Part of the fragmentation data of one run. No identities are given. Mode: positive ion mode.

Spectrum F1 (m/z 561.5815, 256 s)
	picco 185.1639: 26
	picco 186.1687: 4
	picco 187.1073: 31
	picco 188.1111: 4
	picco 201.1212: 4
	picco 213.1595: 23
	picco 214.1612: 3
	picco 217.1159: 3
	picco 230.1144: 3
	picco 244.1298: 4
	picco 245.1117: 6
	picco 300.1547: 23
	picco 301.1593: 4
	picco 521.9011: 3
	picco 558.2994: 6
	picco 558.3370: 5
	picco 559.3020: 3
	picco 561.5834: 100

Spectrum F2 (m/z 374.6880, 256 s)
	picco 102.0533: 11
	picco 104.0511: 12
	picco 120.0795: 6
	picco 129.1007: 13
	picco 130.0847: 5
	picco 147.1115: 19
	picco 167.0814: 73
	picco 168.0842: 5
	picco 185.0917: 34
	picco 215.0848: 10
	picco 217.1336: 22
	picco 226.1543: 11
	picco 233.0954: 34
	picco 243.0793: 5
	picco 244.1651: 100
	picco 245.1292: 12
	picco 245.1490: 13
	picco 245.1671: 12

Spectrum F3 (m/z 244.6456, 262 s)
	picco 98.0584: 11
	picco 103.0526: 6
	picco 105.0679: 12
	picco 106.0715: 7
	picco 120.0792: 90
	picco 121.0821: 7
	picco 131.0477: 6
	picco 148.0746: 7
	picco 153.0644: 8
	picco 154.0725: 100
	picco 155.0757: 10
	picco 172.1120: 19
	picco 217.1326: 23

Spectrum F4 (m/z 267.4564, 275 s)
	picco 97.0985: 4
	picco 101.1056: 7
	picco 129.1010: 100
	picco 130.0851: 11
	picco 130.1041: 7
	picco 147.1123: 9
	picco 209.1893: 4
	picco 222.1583: 6
	picco 252.2339: 4
	picco 257.1971: 10
	picco 259.9480: 7
	picco 263.2015: 9
	picco 263.9535: 39
	picco 264.1021: 5
	picco 264.2033: 20

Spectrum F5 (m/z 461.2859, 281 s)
	picco 110.0695: 100
	picco 111.0730: 5
	picco 128.0691: 5
	picco 129.1003: 8
	picco 138.0650: 7
	picco 170.0811: 5
	picco 178.1333: 19
	picco 183.1483: 8
	picco 206.1288: 5
	picco 211.1451: 4
	picco 223.1550: 72
	picco 224.1586: 8
	picco 229.1542: 17
	picco 251.1499: 67
	picco 252.1536: 8
	picco 348.2042: 4
	picco 433.2928: 6
	picco 461.2847: 14

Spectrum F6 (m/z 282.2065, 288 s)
	picco 129.1011: 43
	picco 130.0637: 100
	picco 131.0670: 7
	picco 132.0791: 8
	picco 133.0598: 14
	picco 147.0788: 19
	picco 170.0596: 8
	picco 205.1016: 9
	picco 220.0878: 35
	picco 235.1122: 9
	picco 257.1962: 6
	picco 262.1079: 7
	picco 263.2014: 6
	picco 263.7027: 10
	picco 267.7087: 44
	picco 267.9581: 59
	picco 268.2099: 15
	picco 282.2086: 20

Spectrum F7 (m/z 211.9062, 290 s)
	picco 99.0783: 6
	picco 115.0849: 100
	picco 116.0877: 6
	picco 129.1010: 15
	picco 140.1418: 5
	picco 195.1488: 6

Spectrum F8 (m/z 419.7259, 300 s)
	picco 133.0596: 5
	picco 155.0805: 12
	picco 183.1489: 10
	picco 213.0867: 11
	picco 217.1333: 11
	picco 230.1132: 100
	picco 231.1161: 9
	picco 245.1281: 9
	picco 252.1342: 8
	picco 337.2232: 25
	picco 338.2262: 5
	picco 365.2178: 23
	picco 366.2207: 5
	picco 399.2021: 9

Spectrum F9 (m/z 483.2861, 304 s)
	picco 183.1493: 8
	picco 211.1436: 12
	picco 215.1385: 100
	picco 216.1414: 9
	picco 308.1973: 5
	picco 316.1859: 7
	picco 417.7400: 5
	picco 474.2812: 11
	picco 474.7827: 5
	picco 483.2870: 6

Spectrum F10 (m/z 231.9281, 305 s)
	picco 101.1054: 9
	picco 105.0686: 14
	picco 122.0945: 10
	picco 129.1010: 100
	picco 130.0858: 11
	picco 133.0637: 10
	picco 139.0851: 20
	picco 147.1122: 13
	picco 149.0580: 11
	picco 158.0815: 36
	picco 159.0438: 52
	picco 181.1083: 19
	picco 182.0919: 11
	picco 198.1352: 21
	picco 199.1193: 13
	picco 200.1023: 37
	picco 215.1063: 58
	picco 217.1287: 45

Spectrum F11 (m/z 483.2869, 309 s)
	picco 183.1496: 10
	picco 211.1438: 11
	picco 215.1386: 100
	picco 216.1421: 11
	picco 308.1958: 7
	picco 316.1867: 10
	picco 417.7401: 6
	picco 474.2821: 9
	picco 474.7816: 5
	picco 483.2857: 5

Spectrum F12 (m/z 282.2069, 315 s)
	picco 120.0798: 12
	picco 129.1010: 82
	picco 130.0847: 8
	picco 130.1035: 8
	picco 147.1113: 7
	picco 166.0866: 7
	picco 199.1446: 10
	picco 220.0878: 30
	picco 221.0921: 7
	picco 257.1963: 10
	picco 266.7051: 10
	picco 266.9567: 7
	picco 267.2022: 6
	picco 267.7064: 8
	picco 270.9614: 100
	picco 271.2124: 49
	picco 276.2038: 7
	picco 282.2085: 43

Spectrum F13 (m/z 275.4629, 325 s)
	picco 97.0995: 4
	picco 112.0745: 4
	picco 120.0794: 5
	picco 129.1008: 56
	picco 130.1023: 4
	picco 144.0794: 100
	picco 144.0996: 4
	picco 145.0827: 11
	picco 161.1072: 33
	picco 257.1961: 8

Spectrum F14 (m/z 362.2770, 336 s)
	picco 116.0692: 5
	picco 129.1006: 15
	picco 130.0849: 2
	picco 147.1113: 3
	picco 171.1479: 1
	picco 186.1244: 1
	picco 257.1979: 3
	picco 275.2072: 1
	picco 282.2082: 5
	picco 342.2585: 2
	picco 350.2718: 3
	picco 350.9352: 2
	picco 356.2738: 26
	picco 356.9412: 6
	picco 357.2750: 2
	picco 359.9382: 2
	picco 360.2724: 3
	picco 362.2776: 100

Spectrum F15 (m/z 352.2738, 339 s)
	picco 95.0838: 2
	picco 101.1054: 2
	picco 109.0995: 2
	picco 128.0687: 1
	picco 129.1009: 22
	picco 130.0849: 2
	picco 147.1117: 3
	picco 186.1239: 2
	picco 211.2052: 1
	picco 257.1968: 5
	picco 275.2076: 2
	picco 282.2075: 6
	picco 330.2485: 1
	picco 345.2559: 2
	picco 346.2699: 7
	picco 346.9338: 3
	picco 349.7542: 1
	picco 352.2741: 100

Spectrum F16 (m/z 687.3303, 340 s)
	picco 183.1492: 8
	picco 211.1440: 6
	picco 212.1022: 12
	picco 213.1231: 26
	picco 217.0820: 13
	picco 229.1545: 100
	picco 230.1570: 11
	picco 244.1299: 10
	picco 288.1170: 12
	picco 385.2444: 7
	picco 440.2484: 34
	picco 441.2531: 11
	picco 491.2333: 19
	picco 527.9099: 10
	picco 534.2214: 7
	picco 678.8199: 7
	picco 685.3662: 42
	picco 687.3353: 12

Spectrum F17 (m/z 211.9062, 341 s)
	picco 101.1060: 10
	picco 112.0736: 4
	picco 129.1009: 100
	picco 130.0848: 13
	picco 130.1042: 4
	picco 139.0839: 5
	picco 141.1004: 6
	picco 147.1115: 8
	picco 198.8929: 5
	picco 205.1311: 6
	picco 211.9079: 22

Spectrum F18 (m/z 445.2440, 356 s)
	picco 136.0744: 100
	picco 137.0772: 7
	picco 155.0804: 19
	picco 217.1332: 26
	picco 229.1542: 84
	picco 230.1567: 9
	picco 235.1436: 87
	picco 236.1470: 11
	picco 245.1279: 34
	picco 263.1389: 35
	picco 264.1422: 6
	picco 286.1756: 25
	picco 314.1789: 9
	picco 360.1918: 7
	picco 383.2285: 75
	picco 384.2317: 13
	picco 399.2016: 36
	picco 400.2060: 7

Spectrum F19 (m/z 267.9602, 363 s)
	picco 95.0837: 10
	picco 101.1056: 7
	picco 109.0997: 5
	picco 129.1007: 100
	picco 130.0854: 8
	picco 130.1044: 7
	picco 141.1008: 5
	picco 147.1116: 9
	picco 186.1239: 5
	picco 222.1598: 5
	picco 240.1711: 5
	picco 251.8499: 5
	picco 257.1964: 17
	picco 263.2001: 5
	picco 264.8537: 4
	picco 267.9611: 17

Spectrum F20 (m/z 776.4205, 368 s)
	picco 101.0688: 6
	picco 230.1133: 10
	picco 245.1127: 100
	picco 246.1158: 10
	picco 296.1983: 5
	picco 331.1604: 11
	picco 355.1601: 5
	picco 473.2754: 60
	picco 474.2785: 22
	picco 583.3251: 19
	picco 584.3271: 8
	picco 626.3514: 8
	picco 707.4080: 9
	picco 725.4174: 37
	picco 726.4246: 16
	picco 772.4589: 16
	picco 773.4614: 10
	picco 774.4626: 5

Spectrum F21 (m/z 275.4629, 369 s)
	picco 95.0835: 8
	picco 97.1000: 5
	picco 101.1052: 9
	picco 105.0687: 5
	picco 107.0844: 6
	picco 121.0994: 8
	picco 129.1009: 100
	picco 130.0853: 8
	picco 130.1036: 8
	picco 141.1008: 6
	picco 144.0793: 5
	picco 147.1113: 11
	picco 169.0983: 4
	picco 186.1229: 5
	picco 240.1710: 6
	picco 257.1973: 15

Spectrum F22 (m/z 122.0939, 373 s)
	picco 95.0470: 7
	picco 99.9439: 7
	picco 102.0453: 8
	picco 103.0516: 34
	picco 104.0549: 20
	picco 105.0425: 22
	picco 105.0675: 100
	picco 105.8653: 4
	picco 106.0707: 10
	picco 111.9411: 5
	picco 116.9734: 7
	picco 117.0559: 8
	picco 118.0887: 9
	picco 119.0651: 8

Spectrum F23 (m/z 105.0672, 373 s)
	picco 95.0470: 35
	picco 103.0521: 100
	picco 105.0688: 93

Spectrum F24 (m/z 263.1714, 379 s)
	picco 95.0472: 6
	picco 105.0681: 29
	picco 111.0908: 6
	picco 129.1014: 30
	picco 130.1039: 5
	picco 144.0789: 7
	picco 169.0761: 6
	picco 170.0845: 6
	picco 181.0763: 21
	picco 182.0835: 22
	picco 183.0869: 5
	picco 186.0347: 6
	picco 214.0556: 100
	picco 215.0594: 13
	picco 246.0269: 15
	picco 247.0273: 5
	picco 261.0494: 11
	picco 263.1732: 15

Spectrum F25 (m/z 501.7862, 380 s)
	picco 116.0684: 45
	picco 120.0788: 17
	picco 128.0684: 19
	picco 129.1010: 24
	picco 136.0741: 54
	picco 170.0798: 22
	picco 171.1518: 14
	picco 215.1397: 11
	picco 229.1546: 100
	picco 230.1597: 16
	picco 263.1749: 20
	picco 349.9245: 11
	picco 356.2760: 13
	picco 383.2282: 36
	picco 399.2043: 24
	picco 498.3191: 12
	picco 499.3766: 22
	picco 499.8762: 18

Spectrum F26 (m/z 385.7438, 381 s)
	picco 98.0583: 10
	picco 120.0791: 100
	picco 126.0535: 13
	picco 129.1013: 13
	picco 132.0797: 9
	picco 132.1001: 26
	picco 169.1334: 13
	picco 171.1490: 45
	picco 184.1384: 18
	picco 188.1427: 19
	picco 195.1123: 12
	picco 197.1277: 15
	picco 199.1440: 54
	picco 217.1339: 12
	picco 277.1532: 13
	picco 296.1961: 10
	picco 298.2117: 13
	picco 342.1812: 13

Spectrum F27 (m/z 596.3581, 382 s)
	picco 116.0687: 23
	picco 120.0803: 11
	picco 129.1004: 13
	picco 147.0752: 22
	picco 169.1325: 11
	picco 183.1498: 21
	picco 211.1438: 35
	picco 229.1551: 26
	picco 244.1294: 100
	picco 245.1306: 27
	picco 247.1185: 32
	picco 263.1386: 16
	picco 275.1132: 22
	picco 326.2066: 34
	picco 342.1834: 13
	picco 360.1922: 30
	picco 372.1655: 11
	picco 554.3351: 11

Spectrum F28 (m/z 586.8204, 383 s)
	picco 116.0692: 54
	picco 120.0793: 42
	picco 129.1016: 20
	picco 183.1496: 29
	picco 211.1431: 40
	picco 215.1380: 19
	picco 219.1140: 30
	picco 227.1017: 21
	picco 229.1530: 88
	picco 230.1136: 21
	picco 231.1239: 70
	picco 236.1385: 38
	picco 245.1141: 30
	picco 264.1352: 18
	picco 326.2069: 100
	picco 327.2098: 28
	picco 392.1829: 21
	picco 583.3238: 23

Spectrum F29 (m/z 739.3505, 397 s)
	picco 98.0580: 10
	picco 112.0753: 2
	picco 158.0810: 7
	picco 229.1532: 3
	picco 232.1336: 11
	picco 233.1375: 3
	picco 244.1281: 3
	picco 245.1264: 4
	picco 250.1438: 20
	picco 251.1462: 2
	picco 371.1927: 2
	picco 407.2177: 13
	picco 408.2244: 3
	picco 417.2023: 22
	picco 418.2040: 5
	picco 552.2708: 16
	picco 553.2767: 4
	picco 739.3546: 100

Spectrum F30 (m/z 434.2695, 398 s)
	picco 116.0689: 63
	picco 120.0798: 56
	picco 128.0692: 37
	picco 129.1004: 80
	picco 132.1003: 73
	picco 170.0793: 27
	picco 184.1393: 29
	picco 197.1290: 81
	picco 229.1535: 32
	picco 247.1635: 46
	picco 263.1379: 28
	picco 279.1711: 24
	picco 295.1888: 99
	picco 295.6891: 44
	picco 296.1954: 48
	picco 342.1798: 27
	picco 356.2760: 32
	picco 395.2643: 100

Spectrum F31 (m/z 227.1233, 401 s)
	picco 95.0473: 8
	picco 95.0842: 7
	picco 102.1090: 6
	picco 103.0532: 9
	picco 105.0426: 20
	picco 105.0684: 19
	picco 107.0828: 9
	picco 117.0560: 7
	picco 117.9317: 7
	picco 119.0475: 10
	picco 121.0645: 11
	picco 127.9734: 8
	picco 129.1011: 100
	picco 130.0831: 15
	picco 145.9238: 6
	picco 145.9390: 6
	picco 153.1024: 7
	picco 227.1195: 9

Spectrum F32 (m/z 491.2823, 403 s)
	picco 116.0687: 7
	picco 129.1007: 11
	picco 210.0752: 5
	picco 378.2000: 7
	picco 469.1946: 6
	picco 487.2049: 100
	picco 488.2075: 53
	picco 489.2096: 15
	picco 491.2818: 12

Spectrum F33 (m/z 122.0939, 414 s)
	picco 95.0460: 21
	picco 99.9485: 11
	picco 103.0525: 59
	picco 105.0434: 32
	picco 105.0671: 100
	picco 109.9420: 9

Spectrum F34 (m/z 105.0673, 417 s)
	picco 95.0473: 54
	picco 102.0443: 6
	picco 103.0524: 100
	picco 105.0676: 87

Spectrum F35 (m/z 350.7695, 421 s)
	picco 95.0832: 11
	picco 97.0641: 6
	picco 97.0999: 10
	picco 107.0843: 4
	picco 120.0791: 8
	picco 128.0695: 7
	picco 129.1007: 100
	picco 130.0848: 11
	picco 130.1026: 5
	picco 139.0838: 9
	picco 147.1128: 6
	picco 155.1024: 6
	picco 232.1310: 4
	picco 238.1541: 5
	picco 257.1959: 8
	picco 275.2066: 14
	picco 341.7633: 6
	picco 350.7652: 5

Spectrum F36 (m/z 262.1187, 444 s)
	picco 103.0519: 11
	picco 104.0587: 4
	picco 105.0679: 90
	picco 106.0715: 10
	picco 131.0164: 15
	picco 131.0861: 4
	picco 136.9886: 4
	picco 143.0754: 4
	picco 165.0011: 5
	picco 189.9933: 6
	picco 192.0316: 5
	picco 208.0022: 5
	picco 262.1208: 100

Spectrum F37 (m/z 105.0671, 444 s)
	picco 95.0470: 23
	picco 102.0442: 6
	picco 103.0526: 100
	picco 105.0681: 56

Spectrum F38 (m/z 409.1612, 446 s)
	picco 105.0686: 12
	picco 122.0938: 11
	picco 128.0735: 8
	picco 129.1008: 14
	picco 130.0820: 11
	picco 149.1292: 8
	picco 158.0820: 19
	picco 232.1340: 33
	picco 233.1154: 9
	picco 250.1429: 88
	picco 251.1461: 15
	picco 267.0971: 34
	picco 268.1009: 11
	picco 290.0639: 10
	picco 297.0678: 12
	picco 405.2046: 16
	picco 406.2049: 11
	picco 407.2152: 100

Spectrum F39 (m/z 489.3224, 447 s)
	picco 169.0975: 11
	picco 199.1800: 19
	picco 213.1588: 11
	picco 215.1380: 14
	picco 227.1739: 14
	picco 250.1781: 45
	picco 268.1642: 11
	picco 286.1753: 37
	picco 310.2121: 20
	picco 357.2123: 14
	picco 418.7828: 12
	picco 425.7899: 18
	picco 439.7872: 26
	picco 440.2932: 10
	picco 456.2855: 12
	picco 475.3274: 37
	picco 475.8300: 21
	picco 489.3241: 100

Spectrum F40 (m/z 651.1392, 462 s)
	picco 101.0587: 9
	picco 107.9650: 9
	picco 128.0692: 11
	picco 133.0843: 25
	picco 142.0761: 9
	picco 157.0821: 7
	picco 177.1110: 13
	picco 229.1527: 13
	picco 244.1299: 15
	picco 250.1414: 8
	picco 295.1671: 19
	picco 315.0847: 16
	picco 335.0852: 18
	picco 337.0650: 78
	picco 405.2002: 100
	picco 406.2039: 34
	picco 407.2145: 10
	picco 572.1146: 8

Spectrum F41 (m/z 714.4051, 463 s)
	picco 102.0660: 11
	picco 133.0842: 15
	picco 159.0902: 18
	picco 215.1391: 34
	picco 229.1550: 11
	picco 233.1598: 12
	picco 235.1517: 13
	picco 244.1261: 13
	picco 245.1112: 24
	picco 261.1604: 14
	picco 281.1613: 11
	picco 286.1742: 100
	picco 357.2129: 48
	picco 358.2155: 11
	picco 456.2796: 12
	picco 470.2983: 13
	picco 608.3396: 11
	picco 714.4073: 71

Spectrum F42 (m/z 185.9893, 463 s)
	picco 97.9665: 100
	picco 100.9292: 22
	picco 105.0673: 36
	picco 106.9423: 16
	picco 113.9615: 57
	picco 115.0515: 52
	picco 116.9678: 26
	picco 117.9326: 19
	picco 117.9771: 18
	picco 118.9406: 26
	picco 126.9678: 63
	picco 128.0617: 34
	picco 128.9370: 71
	picco 137.9763: 16
	picco 141.9595: 20
	picco 142.0635: 33
	picco 143.0721: 18
	picco 183.0912: 19

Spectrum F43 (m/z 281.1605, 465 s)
	picco 95.0813: 25
	picco 115.0524: 17
	picco 129.1002: 15
	picco 144.0795: 18
	picco 172.9832: 16
	picco 185.9901: 14
	picco 186.9997: 53
	picco 191.0851: 33
	picco 192.0928: 69
	picco 193.0995: 16
	picco 202.0785: 23
	picco 203.0847: 18
	picco 205.0956: 23
	picco 220.0883: 100
	picco 221.0902: 15
	picco 235.1131: 16
	picco 267.0623: 20
	picco 279.0941: 19

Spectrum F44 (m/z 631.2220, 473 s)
	picco 124.0776: 34
	picco 128.0699: 30
	picco 133.0852: 45
	picco 169.0974: 100
	picco 170.0810: 34
	picco 177.1112: 29
	picco 186.9991: 84
	picco 188.0897: 37
	picco 215.1387: 75
	picco 268.1638: 29
	picco 286.1753: 68
	picco 299.0837: 45
	picco 309.1549: 35
	picco 332.0519: 36
	picco 357.2093: 35
	picco 381.2492: 37
	picco 411.1593: 28
	picco 444.1414: 45

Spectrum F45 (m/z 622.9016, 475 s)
	picco 109.0731: 20
	picco 124.0789: 42
	picco 133.0853: 67
	picco 146.0928: 34
	picco 175.1153: 25
	picco 177.1119: 48
	picco 215.1383: 92
	picco 239.1399: 15
	picco 268.1635: 17
	picco 286.1761: 100
	picco 357.2130: 50
	picco 381.2489: 21
	picco 444.7979: 17
	picco 456.2847: 40
	picco 457.2878: 18
	picco 494.3302: 60
	picco 515.8311: 16
	picco 622.9030: 49

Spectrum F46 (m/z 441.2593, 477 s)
	picco 100.0738: 6
	picco 107.0476: 32
	picco 128.1058: 85
	picco 129.1091: 5
	picco 144.0792: 6
	picco 148.0751: 9
	picco 156.1008: 21
	picco 157.0844: 8
	picco 181.1052: 5
	picco 232.1333: 7
	picco 250.1431: 13
	picco 261.1544: 5
	picco 269.1866: 7
	picco 363.7160: 17
	picco 364.2149: 13
	picco 388.2390: 8
	picco 430.2466: 4
	picco 441.2603: 100

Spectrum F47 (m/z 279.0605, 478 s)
	picco 103.0518: 14
	picco 105.0692: 59
	picco 129.1005: 27
	picco 175.0336: 17
	picco 176.0385: 14
	picco 178.9202: 13
	picco 191.0854: 59
	picco 192.0934: 97
	picco 193.0938: 26
	picco 196.9826: 35
	picco 201.0456: 14
	picco 202.0753: 36
	picco 203.0845: 18
	picco 205.1007: 15
	picco 220.0887: 100
	picco 221.0942: 26
	picco 223.0007: 18
	picco 235.1131: 14

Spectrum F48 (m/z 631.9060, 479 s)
	picco 99.0776: 13
	picco 101.0560: 9
	picco 102.0660: 25
	picco 124.0783: 25
	picco 133.0854: 62
	picco 146.0934: 31
	picco 169.0972: 22
	picco 177.1123: 28
	picco 215.1389: 25
	picco 268.1631: 17
	picco 284.1988: 10
	picco 286.1761: 40
	picco 317.0594: 9
	picco 318.0472: 14
	picco 319.0541: 100
	picco 320.0563: 14
	picco 357.2109: 14
	picco 381.2476: 10

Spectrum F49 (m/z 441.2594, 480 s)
	picco 107.0472: 30
	picco 108.0507: 5
	picco 128.1059: 94
	picco 129.1065: 5
	picco 144.0767: 4
	picco 148.0742: 7
	picco 155.1173: 7
	picco 156.1009: 41
	picco 232.1312: 6
	picco 250.1444: 5
	picco 261.1558: 7
	picco 269.1860: 8
	picco 310.6873: 5
	picco 363.7119: 47
	picco 364.2109: 15
	picco 407.2177: 11
	picco 430.2436: 7
	picco 441.2598: 100

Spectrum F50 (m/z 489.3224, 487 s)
	picco 102.0671: 37
	picco 124.0784: 80
	picco 133.0833: 71
	picco 143.0792: 55
	picco 152.0699: 39
	picco 169.0963: 61
	picco 169.1350: 42
	picco 173.1296: 51
	picco 185.1633: 81
	picco 197.1281: 100
	picco 199.1806: 61
	picco 213.1588: 66
	picco 215.1408: 64
	picco 286.1762: 83
	picco 296.1964: 48
	picco 310.2115: 78
	picco 354.7520: 45
	picco 409.2792: 83

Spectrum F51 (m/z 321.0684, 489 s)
	picco 95.0839: 10
	picco 96.0862: 8
	picco 97.1007: 5
	picco 105.0677: 46
	picco 122.0950: 9
	picco 131.0878: 5
	picco 139.9451: 6
	picco 143.0693: 5
	picco 156.9988: 5
	picco 183.8940: 5
	picco 187.9625: 7
	picco 212.0085: 12
	picco 213.0096: 6
	picco 225.0114: 8
	picco 226.9923: 6
	picco 300.2330: 8
	picco 318.0604: 6
	picco 321.0696: 100

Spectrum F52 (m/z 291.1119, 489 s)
	picco 96.0876: 5
	picco 105.0683: 100
	picco 107.0833: 6
	picco 109.0992: 5
	picco 111.0775: 4
	picco 122.0946: 26
	picco 129.1006: 16
	picco 131.9719: 4
	picco 135.0291: 5
	picco 135.1139: 5
	picco 144.0789: 6
	picco 185.9920: 16
	picco 186.9971: 11
	picco 204.1385: 5
	picco 205.1449: 5
	picco 258.1812: 4
	picco 274.2151: 19
	picco 291.1150: 11

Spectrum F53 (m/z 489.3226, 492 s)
	picco 124.0786: 36
	picco 131.0873: 35
	picco 133.0846: 66
	picco 146.0916: 32
	picco 177.1127: 37
	picco 185.1658: 27
	picco 197.1270: 23
	picco 213.1607: 31
	picco 215.1381: 29
	picco 230.1129: 65
	picco 286.1785: 55
	picco 310.2112: 29
	picco 357.2155: 25
	picco 409.2830: 26
	picco 439.7910: 57
	picco 475.3206: 46
	picco 475.8254: 44
	picco 489.3245: 100

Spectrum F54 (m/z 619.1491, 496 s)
	picco 102.0655: 6
	picco 124.0792: 6
	picco 133.0844: 12
	picco 177.1119: 5
	picco 321.0703: 100
	picco 322.0728: 14
	picco 323.0662: 8

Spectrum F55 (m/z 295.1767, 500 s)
	picco 95.0836: 13
	picco 154.0182: 9
	picco 184.9848: 5
	picco 185.9916: 14
	picco 186.9991: 100
	picco 188.0015: 4
	picco 212.0066: 5
	picco 213.0144: 5
	picco 225.0147: 4
	picco 281.0770: 5
	picco 295.1779: 7

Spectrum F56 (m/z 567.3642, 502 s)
	picco 102.0659: 25
	picco 103.0741: 14
	picco 109.0735: 28
	picco 124.0791: 32
	picco 131.0698: 10
	picco 131.0859: 19
	picco 133.0846: 100
	picco 146.0927: 22
	picco 147.1008: 12
	picco 153.0999: 19
	picco 168.1072: 14
	picco 177.1122: 21
	picco 295.1772: 50
	picco 296.1816: 11
	picco 326.0096: 12
	picco 343.0350: 33
	picco 437.1939: 28
	picco 455.1228: 26

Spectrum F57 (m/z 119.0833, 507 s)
	picco 99.9446: 8
	picco 103.0516: 83
	picco 105.0421: 36
	picco 105.0677: 100
	picco 106.0757: 20
	picco 108.9453: 6

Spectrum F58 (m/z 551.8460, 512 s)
	picco 102.0659: 31
	picco 103.0736: 28
	picco 109.0736: 29
	picco 124.0792: 56
	picco 129.0892: 15
	picco 131.0689: 16
	picco 131.0867: 30
	picco 133.0842: 100
	picco 134.0888: 16
	picco 146.0925: 23
	picco 147.1008: 20
	picco 153.1007: 34
	picco 168.1058: 14
	picco 175.1141: 19
	picco 177.1112: 59
	picco 191.1295: 17
	picco 221.1376: 30
	picco 235.1556: 17

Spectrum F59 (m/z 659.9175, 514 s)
	picco 95.0837: 75
	picco 102.0655: 22
	picco 109.0735: 19
	picco 113.0948: 30
	picco 124.0793: 29
	picco 133.0848: 87
	picco 146.0919: 23
	picco 147.1000: 18
	picco 153.1005: 16
	picco 168.1039: 20
	picco 175.1150: 22
	picco 177.1121: 50
	picco 239.1384: 23
	picco 286.1770: 16
	picco 331.0781: 100
	picco 332.0797: 21
	picco 338.2063: 36
	picco 451.2930: 16

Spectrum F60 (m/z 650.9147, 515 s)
	picco 102.0658: 32
	picco 103.0731: 22
	picco 109.0739: 18
	picco 124.0791: 28
	picco 129.0900: 14
	picco 131.0871: 31
	picco 133.0848: 100
	picco 146.0930: 27
	picco 147.1007: 15
	picco 153.1003: 20
	picco 168.1045: 23
	picco 177.1115: 44
	picco 191.1277: 12
	picco 197.1273: 14
	picco 239.1384: 23
	picco 310.2111: 14
	picco 321.0694: 21
	picco 338.2069: 20

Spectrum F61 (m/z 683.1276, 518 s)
	picco 101.0580: 13
	picco 102.0654: 37
	picco 103.0730: 18
	picco 109.0733: 26
	picco 124.0793: 38
	picco 129.0892: 17
	picco 131.0863: 29
	picco 133.0845: 100
	picco 146.0926: 23
	picco 147.1007: 24
	picco 153.1003: 10
	picco 160.1095: 12
	picco 168.1047: 13
	picco 175.1147: 16
	picco 177.1116: 50
	picco 191.1277: 18
	picco 239.1394: 11
	picco 353.0610: 22

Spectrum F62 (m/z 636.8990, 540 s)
	picco 102.0659: 51
	picco 109.0734: 25
	picco 112.0739: 26
	picco 124.0794: 35
	picco 131.0871: 29
	picco 133.0845: 100
	picco 140.0693: 80
	picco 146.0924: 21
	picco 169.0975: 19
	picco 175.1155: 18
	picco 177.1115: 36
	picco 183.1128: 33
	picco 211.1073: 94
	picco 282.1810: 45
	picco 286.1755: 21
	picco 310.1751: 61
	picco 423.2574: 18
	picco 633.8944: 25

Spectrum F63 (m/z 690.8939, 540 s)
	picco 102.0655: 28
	picco 103.0730: 18
	picco 109.0742: 14
	picco 117.0890: 17
	picco 124.0796: 14
	picco 129.0887: 16
	picco 131.0882: 14
	picco 133.0847: 100
	picco 138.0935: 11
	picco 146.0926: 11
	picco 147.1003: 24
	picco 168.1025: 17
	picco 177.1116: 38
	picco 239.1374: 25
	picco 639.3737: 11
	picco 686.8826: 12
	picco 688.9103: 40
	picco 690.8956: 31

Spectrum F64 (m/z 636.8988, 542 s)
	picco 102.0658: 22
	picco 109.0732: 19
	picco 129.0891: 16
	picco 131.0867: 26
	picco 133.0847: 70
	picco 140.0693: 27
	picco 146.0928: 25
	picco 147.1007: 20
	picco 177.1116: 38
	picco 211.1065: 80
	picco 221.1385: 15
	picco 282.1809: 54
	picco 310.1758: 100
	picco 311.1794: 17
	picco 423.2593: 39
	picco 629.9114: 32
	picco 633.8948: 17
	picco 636.9051: 22

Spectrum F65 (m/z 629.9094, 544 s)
	picco 102.0658: 28
	picco 103.0731: 19
	picco 109.0740: 24
	picco 124.0796: 34
	picco 129.0897: 18
	picco 131.0879: 25
	picco 133.0847: 100
	picco 146.0924: 29
	picco 147.0999: 19
	picco 153.1009: 20
	picco 168.1070: 15
	picco 177.1120: 44
	picco 191.1286: 20
	picco 314.2094: 97
	picco 315.2126: 29
	picco 335.0858: 98
	picco 336.0888: 22
	picco 629.9106: 60

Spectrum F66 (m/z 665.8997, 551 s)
	picco 102.0660: 54
	picco 109.0732: 26
	picco 124.0793: 21
	picco 131.0871: 26
	picco 133.0847: 100
	picco 140.0689: 21
	picco 146.0927: 33
	picco 147.1000: 29
	picco 168.1027: 34
	picco 177.1119: 47
	picco 191.1271: 28
	picco 198.0760: 25
	picco 239.1390: 25
	picco 253.1526: 26
	picco 255.0965: 55
	picco 269.1133: 39
	picco 286.1749: 27
	picco 338.2082: 22

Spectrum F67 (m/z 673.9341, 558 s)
	picco 133.0844: 52
	picco 140.1052: 11
	picco 147.1013: 12
	picco 168.1019: 44
	picco 177.1126: 20
	picco 191.1280: 13
	picco 229.1553: 17
	picco 239.1387: 71
	picco 300.1917: 23
	picco 310.2113: 25
	picco 338.2070: 100
	picco 339.2089: 21
	picco 352.2222: 19
	picco 371.2292: 14
	picco 437.1927: 16
	picco 451.2908: 56
	picco 452.2944: 12
	picco 564.3746: 17

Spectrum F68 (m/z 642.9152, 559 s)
	picco 101.0579: 20
	picco 103.0734: 22
	picco 109.0736: 21
	picco 124.0787: 26
	picco 129.0892: 15
	picco 131.0874: 28
	picco 133.0848: 66
	picco 138.0947: 14
	picco 147.1005: 23
	picco 153.1015: 14
	picco 177.1124: 46
	picco 197.1266: 13
	picco 211.1065: 19
	picco 221.1387: 13
	picco 296.1599: 18
	picco 310.1765: 18
	picco 423.2605: 12
	picco 642.9172: 100

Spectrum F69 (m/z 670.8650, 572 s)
	picco 112.0744: 19
	picco 133.0844: 32
	picco 140.0692: 26
	picco 140.1057: 30
	picco 168.1019: 82
	picco 177.1105: 19
	picco 211.1079: 17
	picco 215.1374: 15
	picco 239.1391: 98
	picco 240.1413: 14
	picco 286.1752: 16
	picco 310.2119: 25
	picco 338.2061: 63
	picco 451.2884: 29
	picco 666.3939: 100
	picco 666.8945: 90
	picco 667.3952: 28
	picco 670.8685: 35

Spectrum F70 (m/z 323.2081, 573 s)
	picco 105.0680: 40
	picco 122.0948: 9
	picco 123.0434: 18
	picco 129.1002: 13
	picco 137.0580: 12
	picco 146.0700: 8
	picco 161.0947: 38
	picco 162.1017: 8
	picco 165.0544: 100
	picco 179.1062: 12
	picco 203.1056: 12
	picco 204.1108: 10
	picco 221.1171: 46
	picco 233.2159: 10
	picco 249.1856: 15
	picco 258.1776: 8
	picco 302.2496: 9
	picco 323.2078: 62

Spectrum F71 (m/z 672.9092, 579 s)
	picco 133.0843: 4
	picco 170.0814: 9
	picco 198.0759: 31
	picco 239.1377: 12
	picco 241.1174: 14
	picco 269.1130: 100
	picco 270.1165: 14
	picco 286.1754: 8
	picco 310.2105: 6
	picco 338.2061: 9
	picco 340.1852: 9
	picco 368.1808: 70
	picco 369.1843: 13
	picco 481.2659: 29
	picco 482.2679: 9
	picco 670.8694: 14
	picco 671.3720: 12
	picco 672.9075: 15

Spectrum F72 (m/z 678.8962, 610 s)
	picco 138.0899: 6
	picco 166.0856: 6
	picco 168.1033: 4
	picco 237.1221: 7
	picco 269.1128: 3
	picco 308.1983: 3
	picco 336.1924: 7
	picco 337.1960: 3
	picco 338.2081: 4
	picco 449.2752: 4
	picco 667.9076: 5
	picco 668.4059: 6
	picco 674.3955: 3
	picco 674.8978: 3
	picco 675.8890: 11
	picco 676.3909: 9
	picco 676.8942: 4
	picco 678.8979: 100

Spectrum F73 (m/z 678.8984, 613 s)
	picco 140.1055: 10
	picco 168.1026: 13
	picco 169.1038: 8
	picco 237.1221: 16
	picco 239.1370: 10
	picco 308.1974: 9
	picco 318.2384: 17
	picco 336.1904: 26
	picco 338.2035: 8
	picco 379.2633: 12
	picco 467.2849: 8
	picco 674.3903: 35
	picco 674.8922: 16
	picco 675.8932: 16
	picco 676.3922: 7
	picco 676.9078: 15
	picco 677.3941: 7
	picco 678.8964: 100

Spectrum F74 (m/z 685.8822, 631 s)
	picco 140.1060: 10
	picco 152.0702: 2
	picco 168.1013: 13
	picco 215.1386: 4
	picco 239.1388: 13
	picco 240.1396: 2
	picco 310.2116: 2
	picco 338.2071: 5
	picco 339.2104: 2
	picco 386.7079: 3
	picco 387.7060: 3
	picco 458.2466: 2
	picco 529.2994: 4
	picco 680.9093: 4
	picco 681.4077: 11
	picco 681.9095: 6
	picco 683.8875: 6
	picco 685.8837: 100

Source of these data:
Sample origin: Xenorhabdus
Mass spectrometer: impact
Study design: UPLC-HRMS screen of 30 entomopathogenic bacterial strains of the genera Xenorhabdus and Photorhabdus. Culture extracts of each strain were measured alongside blanks and medium controls to compare their metabolite profiles.
Preparation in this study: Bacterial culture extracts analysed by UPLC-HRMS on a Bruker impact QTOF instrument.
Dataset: Xenorhabdus Photorhabdus GoetheUni
Tags: Xenorhabdus, Photorhabus
MassIVE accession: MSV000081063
